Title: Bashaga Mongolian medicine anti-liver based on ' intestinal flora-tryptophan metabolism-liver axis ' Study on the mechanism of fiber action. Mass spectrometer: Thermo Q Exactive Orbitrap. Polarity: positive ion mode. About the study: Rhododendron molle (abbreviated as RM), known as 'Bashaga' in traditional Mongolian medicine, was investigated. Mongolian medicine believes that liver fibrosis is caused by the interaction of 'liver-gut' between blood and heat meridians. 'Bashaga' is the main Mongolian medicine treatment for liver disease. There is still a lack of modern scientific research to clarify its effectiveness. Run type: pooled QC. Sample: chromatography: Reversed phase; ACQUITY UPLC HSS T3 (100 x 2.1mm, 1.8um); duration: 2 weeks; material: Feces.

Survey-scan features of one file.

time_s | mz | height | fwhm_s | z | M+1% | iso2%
120 | 116.9666 | 2.2e5 | 41 | - | - | -
120 | 216.0982 | 2.0e5 | 19 | - | - | -
120 | 115.9644 | 2.0e5 | 11 | - | - | -
120 | 136.0218 | 2.0e5 | 37 | - | - | -
120 | 139.0393 | 1.9e5 | 50 | - | - | -
120 | 272.1720 | 1.9e5 | 19 | - | - | -
120 | 115.0758 | 1.5e5 | 50 | - | - | -
122 | 174.0764 | 1.3e6 | 26 | - | - | -
122 | 224.1397 | 4.5e5 | 26 | - | - | -
122 | 130.0978 | 3.0e5 | 19 | - | - | -
122 | 115.9798 | 1.4e5 | 43 | - | - | -
124 | 162.0763 | 1.0e6 | 19 | - | - | -
124 | 135.9457 | 7.0e5 | 24 | - | - | -
124 | 316.1031 | 5.1e5 | 24 | - | - | -
124 | 176.9722 | 4.2e5 | 45 | - | - | -
124 | 352.1242 | 3.8e5 | 24 | - | - | -
124 | 162.9691 | 3.8e5 | 30 | - | - | -
124 | 116.9724 | 3.4e5 | 54 | - | - | -
124 | 334.1136 | 3.4e5 | 24 | - | - | -
124 | 166.0502 | 3.0e5 | 17 | - | - | -
124 | 119.9514 | 3.0e5 | 37 | - | - | -
124 | 241.8841 | 2.6e5 | 45 | - | - | -
124 | 141.9529 | 2.5e5 | 35 | - | - | -
124 | 163.9405 | 2.4e5 | 30 | - | - | -
124 | 253.8809 | 2.4e5 | 11 | - | - | -
124 | 143.9629 | 1.7e5 | 50 | - | - | -
124 | 117.9802 | 1.6e5 | 28 | - | - | -
124 | 177.9567 | 1.5e5 | 26 | - | - | -
126 | 162.1127 | 1.5e6 | 13 | - | - | -
126 | 144.1022 | 1.2e6 | 13 | - | - | -
126 | 204.0440 | 7.7e5 | 11 | - | - | -
126 | 169.9902 | 7.3e5 | 9 | - | - | -
126 | 241.9749 | 5.8e5 | 13 | - | - | -
126 | 279.0165 | 5.4e5 | 21 | - | - | -
126 | 246.1450 | 3.5e5 | 11 | - | - | -
126 | 274.1875 | 3.0e5 | 11 | - | - | -
126 | 261.1447 | 2.7e5 | 17 | - | - | -
126 | 246.0612 | 2.6e5 | 13 | - | - | -
126 | 361.0783 | 2.6e5 | 9 | - | - | -
126 | 180.0770 | 2.5e5 | 13 | - | - | -
126 | 215.1030 | 2.5e5 | 17 | - | - | -
126 | 192.1234 | 2.5e5 | 15 | - | - | -
126 | 432.1715 | 2.2e5 | 11 | - | - | -
126 | 259.9856 | 1.9e5 | 9 | - | - | -
126 | 129.0662 | 1.6e5 | 19 | - | - | -
126 | 291.1189 | 1.4e5 | 15 | - | - | -
128 | 146.1178 | 1.8e6 | 11 | - | - | -
128 | 137.0591 | 1.8e6 | 9 | - | - | -
128 | 266.1600 | 1.8e6 | 9 | - | - | -
128 | 219.1342 | 1.5e6 | 11 | - | - | -
128 | 230.1138 | 1.3e6 | 13 | - | - | -
128 | 280.1393 | 1.3e6 | 13 | - | - | -
128 | 189.1236 | 1.3e6 | 11 | - | - | -
128 | 158.1179 | 1.3e6 | 8 | - | - | -
128 | 217.1299 | 1.2e6 | 11 | - | - | -
128 | 146.1541 | 1.1e6 | 9 | - | - | -
128 | 209.0560 | 1.1e6 | 8 | - | - | -
128 | 154.0865 | 1.0e6 | 9 | - | - | -
128 | 204.1234 | 1.0e6 | 13 | - | - | -
128 | 231.1706 | 1.0e6 | 11 | - | - | -
128 | 245.0770 | 9.8e5 | 8 | - | - | -
128 | 262.1288 | 8.8e5 | 13 | - | - | -
128 | 233.1134 | 8.4e5 | 11 | - | - | -
128 | 218.1389 | 8.3e5 | 13 | - | - | -
128 | 285.1447 | 8.1e5 | 11 | - | - | -
128 | 203.1029 | 7.7e5 | 11 | - | - | -
128 | 154.0501 | 7.5e5 | 11 | - | - | -
128 | 128.0709 | 7.3e5 | 35 | - | - | -
128 | 115.0507 | 7.1e5 | 11 | - | - | -
128 | 258.1088 | 6.9e5 | 13 | - | - | -
128 | 216.2073 | 6.9e5 | 13 | - | - | -
128 | 315.1552 | 6.8e5 | 13 | 1 | 20 | -
128 | 201.1236 | 6.6e5 | 13 | - | - | -
128 | 146.0926 | 6.6e5 | 11 | - | - | -
128 | 160.0970 | 5.8e5 | 13 | - | - | -
128 | 170.0814 | 5.8e5 | 13 | - | - | -
128 | 244.0931 | 5.4e5 | 11 | - | - | -
128 | 157.0975 | 5.4e5 | 11 | - | - | -
128 | 220.1182 | 5.3e5 | 13 | - | - | -
128 | 104.0712 | 4.7e5 | 11 | - | - | -
128 | 250.1287 | 4.6e5 | 15 | - | - | -
128 | 248.1495 | 4.6e5 | 13 | - | - | -
128 | 322.1500 | 4.3e5 | 17 | - | - | -
128 | 305.1347 | 4.2e5 | 11 | - | - | -
128 | 345.0022 | 4.1e5 | 8 | - | - | -
128 | 182.0815 | 4.0e5 | 11 | - | - | -
128 | 196.0608 | 4.0e5 | 11 | - | - | -
128 | 210.0764 | 4.0e5 | 9 | - | - | -
128 | 150.0777 | 3.7e5 | 11 | - | - | -
128 | 232.1183 | 3.7e5 | 13 | - | - | -
128 | 155.0341 | 3.6e5 | 11 | - | - | -
128 | 296.0993 | 3.6e5 | 8 | - | - | -
128 | 179.0453 | 3.6e5 | 8 | - | - | -
128 | 203.1142 | 3.4e5 | 13 | - | - | -
128 | 213.0872 | 3.3e5 | 9 | - | - | -
128 | 159.1131 | 3.2e5 | 9 | - | - | -
128 | 236.1495 | 3.2e5 | 11 | - | - | -
128 | 306.1544 | 3.2e5 | 15 | - | - | -
128 | 183.0808 | 3.2e5 | 54 | - | - | -
128 | 217.1549 | 3.1e5 | 8 | - | - | -
128 | 320.1455 | 2.9e5 | 11 | - | - | -
128 | 301.1508 | 2.9e5 | 13 | - | - | -
128 | 126.0918 | 2.8e5 | 15 | - | - | -
128 | 224.1144 | 2.6e5 | 13 | - | - | -
128 | 291.1553 | 2.6e5 | 11 | - | - | -
128 | 199.1193 | 2.5e5 | 9 | - | - | -
128 | 156.0770 | 2.4e5 | 15 | - | - | -
128 | 153.0545 | 2.4e5 | 15 | - | - | -
128 | 195.0766 | 2.4e5 | 9 | - | - | -
128 | 201.0873 | 2.3e5 | 11 | - | - | -
128 | 605.1013 | 2.3e5 | 17 | - | - | -
128 | 275.1239 | 2.1e5 | 17 | - | - | -
128 | 153.1025 | 2.1e5 | 19 | - | - | -
128 | 160.0607 | 2.0e5 | 8 | - | - | -
128 | 204.0771 | 2.0e5 | 9 | - | - | -
128 | 203.9956 | 2.0e5 | 11 | - | - | -
128 | 310.1500 | 2.0e5 | 15 | - | - | -
128 | 214.1077 | 1.9e5 | 17 | - | - | -
128 | 132.1135 | 1.9e5 | 13 | - | - | -
128 | 272.1242 | 1.9e5 | 8 | - | - | -
128 | 128.0822 | 1.9e5 | 13 | - | - | -
128 | 254.1249 | 1.6e5 | 11 | - | - | -
128 | 273.1446 | 1.5e5 | 13 | - | - | -
128 | 258.1341 | 1.5e5 | 15 | - | - | -
128 | 191.0453 | 1.4e5 | 13 | - | - | -
128 | 178.0501 | 1.4e5 | 43 | - | - | -
130 | 245.1498 | 2.2e6 | 13 | 1 | 11 | -
130 | 202.9752 | 1.8e6 | 6 | - | - | -
130 | 230.9702 | 1.7e6 | 9 | - | - | -
130 | 195.1131 | 9.5e5 | 11 | - | - | -
130 | 156.1022 | 8.2e5 | 11 | - | - | -
130 | 234.1338 | 6.0e5 | 13 | - | - | -
130 | 288.1443 | 5.7e5 | 17 | - | - | -
130 | 222.0876 | 5.4e5 | 11 | - | - | -
130 | 307.1503 | 4.6e5 | 11 | - | - | -
130 | 241.1297 | 4.1e5 | 11 | - | - | -
130 | 155.0454 | 3.8e5 | 11 | - | - | -
130 | 336.1656 | 3.8e5 | 13 | - | - | -
130 | 247.0926 | 3.1e5 | 11 | - | - | -
130 | 115.9644 | 3.0e5 | 13 | - | - | -
130 | 204.9797 | 2.8e5 | 11 | - | - | -
130 | 220.9414 | 2.7e5 | 6 | - | - | -
130 | 221.1287 | 2.5e5 | 13 | - | - | -
130 | 227.1392 | 2.3e5 | 8 | - | - | -
130 | 211.1079 | 2.1e5 | 13 | - | - | -
130 | 247.1292 | 1.7e5 | 11 | - | - | -
130 | 203.9722 | 1.5e5 | 43 | - | - | -
130 | 164.0708 | 1.5e5 | 28 | - | - | -
130 | 228.1233 | 1.4e5 | 9 | - | - | -
133 | 225.9912 | 1.9e6 | 9 | - | - | -
133 | 168.1134 | 8.2e5 | 15 | - | - | -
133 | 207.9807 | 6.8e5 | 9 | - | - | -
133 | 253.9861 | 5.2e5 | 9 | - | - | -
133 | 229.9624 | 4.3e5 | 11 | - | - | -
133 | 190.9640 | 3.3e5 | 11 | - | - | -
133 | 174.9921 | 2.9e5 | 13 | - | - | -
133 | 102.0920 | 2.6e5 | 50 | - | - | -
133 | 210.9643 | 2.6e5 | 9 | - | - | -
133 | 183.1131 | 2.5e5 | 11 | - | - | -
133 | 331.9158 | 2.3e5 | 15 | - | - | -
133 | 353.2075 | 2.2e5 | 9 | - | - | -
133 | 283.1404 | 2.1e5 | 13 | - | - | -
133 | 242.9942 | 2.1e5 | 9 | - | - | -
133 | 308.9001 | 2.0e5 | 35 | - | - | -
133 | 249.0064 | 1.9e5 | 19 | - | - | -
133 | 176.0710 | 1.9e5 | 11 | - | - | -
133 | 202.9876 | 1.8e5 | 15 | - | - | -
133 | 337.1592 | 1.7e5 | 19 | - | - | -
133 | 207.9656 | 1.6e5 | 41 | - | - | -
133 | 170.1179 | 1.5e5 | 13 | - | - | -
133 | 184.0972 | 1.5e5 | 15 | - | - | -
133 | 269.1498 | 1.5e5 | 8 | - | - | -
133 | 259.1040 | 1.5e5 | 9 | - | - | -
135 | 277.1396 | 1.0e6 | 15 | - | - | -
135 | 102.0555 | 3.4e5 | 15 | - | - | -
135 | 249.9833 | 2.7e5 | 9 | - | - | -
135 | 134.0450 | 2.3e5 | 11 | - | - | -
135 | 145.0609 | 2.2e5 | 11 | - | - | -
135 | 164.0344 | 1.8e5 | 43 | - | - | -
135 | 114.9719 | 1.6e5 | 48 | - | - | -
135 | 298.1037 | 1.6e5 | 11 | - | - | -
135 | 227.0116 | 1.6e5 | 9 | - | - | -
137 | 136.0217 | 2.1e5 | 15 | - | - | -
137 | 113.0602 | 1.5e5 | 45 | - | - | -
137 | 202.0713 | 1.4e5 | 17 | - | - | -
141 | 130.9668 | 1.9e6 | 75 | - | - | -
141 | 148.9773 | 1.5e6 | 45 | - | - | -
141 | 172.9775 | 1.2e6 | 11 | - | - | -
141 | 142.9593 | 9.2e5 | 64 | - | - | -
141 | 140.9515 | 8.4e5 | 68 | - | - | -
141 | 126.9724 | 8.1e5 | 81 | - | - | -
141 | 131.9301 | 8.0e5 | 17 | - | - | -
141 | 142.9671 | 7.8e5 | 75 | - | - | -
141 | 176.9597 | 6.7e5 | 17 | - | - | -
141 | 184.9859 | 6.1e5 | 77 | - | - | -
141 | 173.9851 | 5.9e5 | 9 | - | - | -
141 | 149.9613 | 3.8e5 | 9 | - | - | -
141 | 158.9491 | 3.7e5 | 46 | - | - | -
141 | 190.1189 | 2.8e5 | 19 | - | - | -
141 | 139.9824 | 2.4e5 | 35 | - | - | -
141 | 151.9377 | 2.1e5 | 43 | - | - | -
141 | 138.9957 | 1.9e5 | 11 | - | - | -
141 | 161.9735 | 1.4e5 | 43 | - | - | -
141 | 135.0443 | 1.4e5 | 41 | - | - | -
143 | 155.9747 | 2.3e6 | 11 | - | - | -
143 | 171.1494 | 1.6e6 | 17 | - | - | -
143 | 128.1074 | 8.4e5 | 19 | - | - | -
143 | 276.8970 | 7.4e5 | 11 | - | - | -
143 | 186.9565 | 4.3e5 | 49 | - | - | -
143 | 118.1231 | 3.8e5 | 9 | - | - | -
143 | 171.0767 | 3.4e5 | 19 | - | - | -
143 | 180.9901 | 3.1e5 | 52 | - | - | -
143 | 133.9271 | 2.5e5 | 48 | - | - | -
143 | 202.9515 | 2.3e5 | 9 | - | - | -
146 | 280.1757 | 1.1e6 | 13 | - | - | -
146 | 231.0979 | 7.2e5 | 15 | - | - | -
146 | 455.1883 | 4.0e5 | 11 | - | - | -
148 | 168.0659 | 2.3e6 | 12 | - | - | -
148 | 244.1184 | 2.3e6 | 8 | - | - | -
148 | 144.1022 | 2.1e6 | 10 | - | - | -
148 | 262.1289 | 2.0e6 | 10 | - | - | -
148 | 248.1495 | 1.8e6 | 15 | - | - | -
148 | 195.1132 | 1.8e6 | 21 | - | - | -
148 | 171.1131 | 1.8e6 | 12 | - | - | -
148 | 363.1401 | 1.7e6 | 8 | - | - | -
148 | 303.1553 | 1.6e6 | 15 | - | - | -
148 | 134.0604 | 1.6e6 | 8 | - | - | -
148 | 223.1081 | 1.5e6 | 10 | - | - | -
148 | 110.0354 | 1.5e6 | 8 | - | - | -
148 | 273.1448 | 1.5e6 | 14 | - | - | -
148 | 190.1077 | 1.3e6 | 12 | - | - | -
148 | 286.1290 | 1.2e6 | 10 | - | - | -
148 | 231.1342 | 1.1e6 | 10 | - | - | -
148 | 224.0921 | 1.1e6 | 12 | - | - | -
148 | 245.1862 | 1.0e6 | 8 | - | - | -
148 | 226.0713 | 1.0e6 | 10 | - | - | -
148 | 214.1440 | 9.9e5 | 6 | - | - | -
148 | 154.0978 | 9.8e5 | 6 | - | - | -
148 | 226.1189 | 9.8e5 | 15 | - | - | -
148 | 114.0555 | 9.6e5 | 12 | - | - | -
148 | 238.0713 | 9.4e5 | 10 | - | - | -
148 | 192.0883 | 8.9e5 | 8 | - | - | -
148 | 291.1382 | 8.7e5 | 8 | - | - | -
148 | 247.1655 | 8.6e5 | 8 | - | - | -
148 | 426.1974 | 8.2e5 | 13 | - | - | -
148 | 200.1284 | 8.1e5 | 15 | - | - | -
148 | 491.2477 | 7.8e5 | 6 | - | - | -
148 | 158.1179 | 7.7e5 | 25 | - | - | -
148 | 126.0918 | 7.7e5 | 12 | - | - | -
148 | 140.1072 | 7.6e5 | 6 | - | - | -
148 | 143.1182 | 7.5e5 | 10 | - | - | -
148 | 186.1128 | 7.0e5 | 17 | - | - | -
148 | 318.1553 | 6.9e5 | 6 | - | - | -
148 | 266.0887 | 6.9e5 | 10 | - | - | -
148 | 123.0558 | 6.7e5 | 10 | - | - | -
148 | 234.0985 | 6.7e5 | 12 | - | - | -
148 | 302.1350 | 6.6e5 | 14 | - | - | -
148 | 228.0982 | 6.2e5 | 17 | - | - | -
148 | 264.1345 | 6.0e5 | 21 | - | - | -
148 | 124.0761 | 5.9e5 | 23 | - | - | -
148 | 306.1454 | 5.6e5 | 23 | - | - | -
148 | 301.1507 | 5.6e5 | 14 | - | - | -
148 | 140.0344 | 5.5e5 | 15 | - | - | -
148 | 246.0976 | 5.4e5 | 21 | - | - | -
148 | 110.0606 | 5.4e5 | 12 | - | - | -
148 | 102.1283 | 5.4e5 | 11 | - | - | -
148 | 206.1390 | 5.0e5 | 23 | - | - | -
148 | 232.1184 | 4.6e5 | 25 | - | - | -
148 | 157.1338 | 4.5e5 | 8 | - | - | -
148 | 232.1007 | 4.3e5 | 8 | - | - | -
148 | 282.1197 | 3.9e5 | 13 | - | - | -
148 | 250.1297 | 3.8e5 | 10 | - | - | -
148 | 115.0395 | 3.7e5 | 6 | - | - | -
148 | 292.1399 | 3.5e5 | 8 | - | - | -
150 | 200.1033 | 2.0e6 | 10 | - | - | -
150 | 227.1030 | 1.9e6 | 12 | - | - | -
150 | 289.1399 | 1.8e6 | 10 | - | - | -
150 | 130.0502 | 1.7e6 | 10 | - | - | -
150 | 150.0778 | 1.4e6 | 8 | - | - | -
150 | 274.1401 | 1.4e6 | 15 | - | - | -
150 | 274.0924 | 1.4e6 | 12 | - | - | -
150 | 329.1710 | 1.3e6 | 10 | - | - | -
150 | 215.1030 | 1.2e6 | 10 | - | - | -
150 | 283.1292 | 1.2e6 | 21 | - | - | -
150 | 202.1441 | 1.2e6 | 14 | - | - | -
150 | 218.0850 | 1.2e6 | 10 | - | - | -
150 | 304.1506 | 1.1e6 | 15 | - | - | -
150 | 186.1240 | 1.1e6 | 8 | - | - | -
150 | 126.0554 | 1.0e6 | 12 | - | - | -
150 | 181.0975 | 9.7e5 | 12 | - | - | -
150 | 303.1191 | 9.4e5 | 10 | - | - | -
150 | 245.1136 | 9.1e5 | 15 | - | - | -
150 | 256.1184 | 9.0e5 | 23 | - | - | -
150 | 199.1081 | 8.7e5 | 21 | - | - | -
150 | 127.0394 | 8.5e5 | 21 | - | - | -
150 | 268.1183 | 8.5e5 | 21 | - | - | -
150 | 174.0765 | 8.3e5 | 10 | - | - | -
150 | 202.1188 | 8.1e5 | 8 | - | - | -
150 | 238.1077 | 7.8e5 | 25 | - | - | -
150 | 288.1556 | 7.1e5 | 14 | - | - | -
150 | 155.0341 | 7.1e5 | 10 | - | - | -
150 | 371.1818 | 6.2e5 | 17 | - | - | -
150 | 305.1347 | 6.1e5 | 17 | - | - | -
150 | 254.1138 | 5.9e5 | 19 | - | - | -
150 | 275.1605 | 5.7e5 | 21 | - | - | -
150 | 316.1506 | 5.6e5 | 14 | - | - | -
150 | 236.1133 | 5.1e5 | 8 | - | - | -
150 | 175.1193 | 5.0e5 | 15 | - | - | -
150 | 197.0927 | 4.8e5 | 34 | - | - | -
150 | 187.1445 | 4.7e5 | 19 | - | - | -
150 | 288.1194 | 4.1e5 | 8 | - | - | -
150 | 333.1658 | 3.7e5 | 10 | - | - | -
150 | 276.1448 | 3.6e5 | 17 | - | - | -
150 | 333.1773 | 3.6e5 | 23 | - | - | -
150 | 159.1132 | 3.2e5 | 8 | - | - | -
152 | 172.1083 | 1.9e6 | 10 | - | - | -
152 | 213.1237 | 1.6e6 | 14 | - | - | -
152 | 244.1294 | 1.5e6 | 12 | - | - | -
152 | 497.1982 | 1.4e6 | 8 | - | - | -
152 | 240.0870 | 1.4e6 | 10 | - | - | -
152 | 268.0933 | 1.3e6 | 10 | - | - | -
152 | 291.1554 | 1.3e6 | 10 | - | - | -
152 | 188.1284 | 1.2e6 | 25 | - | - | -
152 | 204.0871 | 1.1e6 | 21 | - | - | -
152 | 342.1663 | 1.0e6 | 12 | - | - | -
152 | 318.1664 | 1.0e6 | 17 | - | - | -
152 | 300.1448 | 9.5e5 | 8 | - | - | -
152 | 204.1237 | 9.0e5 | 19 | - | - | -
152 | 156.0771 | 8.8e5 | 19 | - | - | -
152 | 287.1242 | 8.7e5 | 12 | - | - | -
152 | 190.0714 | 8.1e5 | 12 | - | - | -
152 | 201.1238 | 8.0e5 | 17 | - | - | -
152 | 314.1712 | 7.9e5 | 12 | - | - | -
152 | 274.1037 | 7.8e5 | 10 | - | - | -
152 | 175.1081 | 7.5e5 | 12 | - | - | -
152 | 269.1611 | 7.0e5 | 14 | - | - | -
152 | 128.0710 | 6.7e5 | 21 | - | - | -
152 | 287.1605 | 6.7e5 | 31 | - | - | -
152 | 303.1667 | 6.3e5 | 8 | - | - | -
152 | 315.1554 | 6.3e5 | 12 | - | - | -
152 | 270.0977 | 6.3e5 | 10 | - | - | -
152 | 284.0994 | 6.1e5 | 10 | - | - | -
152 | 256.0819 | 5.9e5 | 17 | - | - | -
152 | 276.1560 | 5.7e5 | 17 | - | - | -
152 | 254.1867 | 5.2e5 | 12 | - | - | -
152 | 304.1397 | 5.1e5 | 12 | - | - | -
152 | 232.1295 | 5.1e5 | 12 | - | - | -
152 | 327.1553 | 4.9e5 | 23 | - | - | -
152 | 147.1130 | 4.9e5 | 23 | - | - | -
152 | 266.1501 | 4.7e5 | 29 | - | - | -
152 | 375.1881 | 4.5e5 | 19 | - | - | -
152 | 317.1712 | 4.2e5 | 17 | - | - | -
152 | 278.1602 | 4.2e5 | 10 | - | - | -
152 | 256.0930 | 4.1e5 | 8 | - | - | -
152 | 122.0604 | 4.0e5 | 55 | - | - | -
152 | 167.0821 | 3.9e5 | 17 | - | - | -
152 | 148.0607 | 3.7e5 | 14 | - | - | -
152 | 317.2188 | 3.4e5 | 10 | - | - | -
152 | 359.1817 | 3.2e5 | 15 | - | - | -
152 | 262.1401 | 3.1e5 | 10 | - | - | -
152 | 273.1197 | 3.0e5 | 8 | - | - | -
152 | 255.1453 | 3.0e5 | 10 | - | - | -
154 | 224.1285 | 2.2e6 | 8 | - | - | -
154 | 214.1189 | 2.0e6 | 12 | - | - | -
154 | 225.1237 | 2.0e6 | 23 | - | - | -
154 | 229.1187 | 2.0e6 | 12 | - | - | -
154 | 435.1932 | 1.9e6 | 6 | - | - | -
154 | 246.1451 | 1.9e6 | 23 | - | - | -
154 | 190.1441 | 1.8e6 | 8 | - | - | -
154 | 212.1032 | 1.7e6 | 10 | - | - | -
154 | 300.1921 | 1.7e6 | 8 | - | - | -
154 | 167.1183 | 1.7e6 | 8 | - | - | -
154 | 288.2033 | 1.7e6 | 10 | - | - | -
154 | 262.1111 | 1.6e6 | 8 | - | - | -
154 | 160.0971 | 1.6e6 | 14 | - | - | -
154 | 242.1026 | 1.4e6 | 14 | - | - | -
154 | 137.1076 | 1.4e6 | 8 | - | - | -
154 | 218.1390 | 1.4e6 | 14 | - | - | -
154 | 253.0823 | 1.4e6 | 12 | - | - | -
154 | 211.1081 | 1.3e6 | 19 | - | - | -
154 | 286.1401 | 1.3e6 | 12 | - | - | -
154 | 298.1765 | 1.2e6 | 15 | - | - | -
154 | 285.1449 | 1.2e6 | 21 | - | - | -
154 | 313.1761 | 1.2e6 | 23 | - | - | -
154 | 256.1295 | 1.1e6 | 15 | - | - | -
154 | 242.1137 | 1.1e6 | 14 | - | - | -
154 | 121.0653 | 1.1e6 | 8 | - | - | -
154 | 241.1186 | 1.1e6 | 17 | - | - | -
154 | 257.1499 | 1.1e6 | 14 | - | - | -
154 | 342.1551 | 9.7e5 | 10 | - | - | -
154 | 198.0765 | 9.6e5 | 19 | - | - | -
154 | 239.1030 | 9.6e5 | 13 | - | - | -
154 | 240.1346 | 9.3e5 | 12 | - | - | -
154 | 185.0925 | 8.9e5 | 10 | - | - | -
154 | 324.1921 | 8.9e5 | 8 | - | - | -
154 | 271.1295 | 8.9e5 | 13 | - | - | -
154 | 294.2180 | 8.8e5 | 8 | - | - | -
154 | 309.1449 | 8.4e5 | 21 | - | - | -
154 | 213.1349 | 8.3e5 | 10 | - | - | -
154 | 257.1135 | 8.1e5 | 19 | - | - | -
